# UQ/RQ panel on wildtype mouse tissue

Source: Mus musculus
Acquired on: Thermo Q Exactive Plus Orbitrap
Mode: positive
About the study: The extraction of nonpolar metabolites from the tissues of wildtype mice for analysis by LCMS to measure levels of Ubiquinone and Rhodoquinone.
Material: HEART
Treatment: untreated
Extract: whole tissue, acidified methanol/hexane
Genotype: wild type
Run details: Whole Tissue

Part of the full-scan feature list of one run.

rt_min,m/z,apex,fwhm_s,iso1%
9.66,810.572,1.4e4,2,-
9.67,884.686,3.0e4,70,-
9.67,898.758,2.1e4,3,-
9.67,905.630,1.9e4,3,-
9.67,924.778,1.6e4,1,-
9.67,927.718,1.6e4,3,-
9.67,730.563,1.3e4,18,-
9.67,914.737,1.3e4,2,-
9.67,949.661,1.3e4,2,-
9.67,750.532,1.2e4,2,-
9.67,858.669,1.2e4,3,-
9.67,929.699,1.2e4,1,-
9.67,773.434,3.0e4,2,-
9.67,938.734,2.3e4,14,-
9.67,626.399,1.5e4,7,-
9.67,940.740,1.4e4,5,-
9.67,751.524,1.2e4,3,-
9.67,815.656,1.2e4,2,-
9.67,639.418,1.4e4,2,-
9.67,757.460,1.2e4,2,-
9.67,746.561,1.2e4,2,-
9.67,810.555,1.3e4,2,-
9.68,762.564,1.2e4,4,-
9.68,699.409,1.2e4,5,-
9.68,619.435,1.7e4,4,-
9.68,635.465,1.6e4,1,-
9.68,732.555,1.3e4,2,-
9.68,951.688,1.3e4,2,-
9.68,611.617,1.2e4,2,-
9.69,616.587,2.8e4,132,-
9.69,727.461,1.2e4,1,-
9.69,882.675,1.1e4,1,-
9.69,894.725,2.7e4,1,-
9.69,621.439,1.7e4,1,-
9.69,841.680,1.5e4,2,-
9.69,836.590,1.2e4,1,-
9.69,752.512,2.6e4,61,54
9.69,610.611,2.5e4,16,-
9.70,650.435,1.3e4,3,-
9.70,652.440,2.0e4,1,-
9.70,608.386,1.8e4,1,-
9.70,796.540,1.4e4,10,-
9.70,867.452,1.6e4,1,-
9.70,601.519,1.2e4,3,-
9.70,783.570,2.2e4,1,-
9.70,744.554,1.8e4,1,-
9.70,748.544,1.6e4,3,-
9.70,666.680,1.4e4,1,-
9.71,816.668,3.2e4,1,-
9.71,777.528,2.9e4,6,-
9.71,834.593,1.9e4,2,-
9.71,746.528,1.7e4,3,-
9.71,830.454,1.6e4,3,-
9.71,833.455,1.2e4,1,-
9.71,693.465,1.2e4,1,-
9.71,844.435,2.6e4,2,-
9.71,838.659,2.6e4,2,62
9.71,821.445,2.3e4,1,-
9.71,928.775,2.2e4,1,78
9.71,676.681,2.2e4,2,-
9.71,830.665,2.1e4,1,-
9.71,888.514,2.0e4,1,-
9.71,927.529,1.7e4,2,-
9.71,638.654,1.2e4,1,-
9.71,872.722,1.2e4,2,-
9.71,605.787,1.2e4,1,-
9.71,864.516,1.2e4,2,-
9.71,623.745,2.8e4,2,-
9.71,606.784,2.1e4,2,-
9.71,829.440,2.0e4,3,-
9.71,647.672,1.8e4,1,-
9.71,678.691,1.7e4,2,-
9.71,677.687,1.6e4,2,-
9.71,628.006,1.5e4,1,-
9.71,995.381,1.2e4,2,-
9.71,814.682,2.9e4,1,-
9.71,647.682,2.0e4,1,-
9.71,657.987,1.9e4,2,-
9.71,612.723,1.8e4,1,-
9.71,820.605,1.7e4,2,-
9.71,891.533,1.6e4,2,-
9.71,901.525,1.3e4,1,-
9.71,903.551,1.3e4,1,-
9.71,717.686,1.2e4,2,-
9.72,613.723,2.1e4,1,53
9.72,964.563,2.1e4,1,-
9.72,689.731,2.0e4,2,-
9.72,630.781,1.9e4,2,-
9.72,699.762,1.8e4,1,-
9.72,611.715,1.7e4,1,-
9.72,612.716,1.7e4,2,-
9.72,690.724,1.5e4,2,-
9.72,692.923,1.5e4,1,-
9.72,661.717,1.4e4,1,-
9.72,793.575,1.3e4,2,-
9.72,726.687,1.2e4,2,-
9.72,619.687,1.2e4,1,-
9.72,621.751,2.9e4,2,-
9.72,800.620,2.2e4,3,-
9.72,658.697,2.1e4,2,-
9.72,624.735,1.9e4,1,-
9.72,962.553,1.9e4,6,-
9.72,663.340,1.9e4,2,-
9.72,760.454,1.9e4,3,-
9.72,697.664,1.3e4,3,-
9.72,681.689,1.3e4,2,-
9.72,648.677,2.8e4,2,-
9.72,912.591,1.5e4,6,-
9.72,675.688,1.5e4,1,-
9.72,604.776,1.5e4,2,-
9.72,635.768,1.4e4,2,-
9.72,629.790,1.4e4,1,-
9.72,708.689,1.3e4,2,-
9.72,634.775,1.2e4,2,-
9.72,665.456,1.2e4,1,-
9.72,605.776,1.4e4,2,-
9.72,951.557,1.2e4,1,-
9.73,662.720,1.6e4,2,-
9.73,879.508,1.5e4,1,-
9.73,627.768,1.5e4,1,-
9.73,608.766,1.2e4,1,-
9.73,659.699,1.2e4,2,-
9.73,757.450,1.2e4,3,-
9.73,633.777,2.5e4,1,-
9.73,617.790,1.5e4,1,-
9.73,730.417,1.5e4,5,-
9.73,707.700,1.5e4,1,-
9.73,619.766,1.3e4,1,-
9.73,706.701,1.2e4,1,-
9.73,814.694,3.0e4,1,-
9.73,782.432,2.2e4,4,-
9.73,611.724,1.5e4,1,-
9.73,838.643,1.2e4,1,-
9.73,637.747,1.2e4,1,-
9.74,808.579,2.9e4,1,-
9.74,901.516,1.5e4,2,-
9.74,863.492,1.4e4,1,-
9.74,610.732,1.4e4,1,-
9.74,731.419,1.7e4,5,-
9.74,876.500,1.2e4,1,-
9.75,844.445,3.2e4,2,-
9.75,744.559,2.4e4,8,-
9.75,758.437,2.3e4,5,-
9.75,880.485,1.8e4,2,-
9.75,870.448,1.8e4,2,-
9.75,819.600,1.4e4,1,-
9.75,828.461,1.3e4,3,-
9.75,963.564,3.0e4,5,-
9.75,910.537,2.1e4,1,-
9.75,907.504,1.3e4,1,-
9.75,853.474,1.6e4,2,-
9.75,830.667,1.6e4,3,-
9.75,778.542,1.4e4,3,-
9.75,899.513,1.3e4,3,-
9.75,883.432,3.0e4,1,-
9.75,919.488,2.0e4,3,-
9.75,923.499,1.7e4,4,-
9.75,954.789,1.5e4,9,-
9.75,886.531,1.5e4,1,-
9.75,833.462,1.3e4,2,-
9.75,824.608,1.1e4,2,-
9.76,893.467,2.5e4,3,-
9.76,879.490,2.4e4,3,-
9.76,962.571,1.8e4,2,-
9.76,919.501,1.4e4,1,-
9.76,757.450,1.4e4,1,-
9.76,783.434,1.4e4,4,-
9.76,865.441,1.2e4,1,-
9.76,678.228,1.2e4,3,-
9.76,647.504,2.5e4,3,53
9.76,823.435,1.6e4,1,-
9.76,922.505,1.5e4,3,-
9.76,875.492,1.3e4,3,-
9.76,630.635,1.2e4,9,-
9.76,920.501,1.9e4,2,-
9.76,752.538,1.5e4,5,-
9.76,871.472,1.4e4,3,-
9.76,882.489,1.4e4,2,-
9.76,858.420,1.3e4,2,-
9.76,871.719,2.4e4,15,-
9.76,867.454,2.2e4,6,82
9.76,800.638,1.9e4,1,-
9.76,895.483,1.5e4,3,86
9.76,853.485,1.3e4,1,-
9.77,964.558,2.2e4,2,-
9.77,883.453,1.8e4,2,-
9.77,872.480,1.4e4,1,84
9.77,600.504,1.3e4,1,-
9.77,730.568,1.2e4,4,-
9.77,808.568,2.8e4,7,-
9.77,746.519,2.3e4,4,58
9.77,875.505,1.4e4,2,-
9.77,724.520,1.3e4,9,-
9.77,802.668,1.3e4,1,-
9.77,619.193,1.3e4,4,-
9.77,759.436,2.8e4,5,-
9.77,928.775,2.6e4,5,-
9.77,929.580,2.4e4,5,-
9.77,916.438,2.0e4,2,-
9.77,881.500,1.8e4,3,-
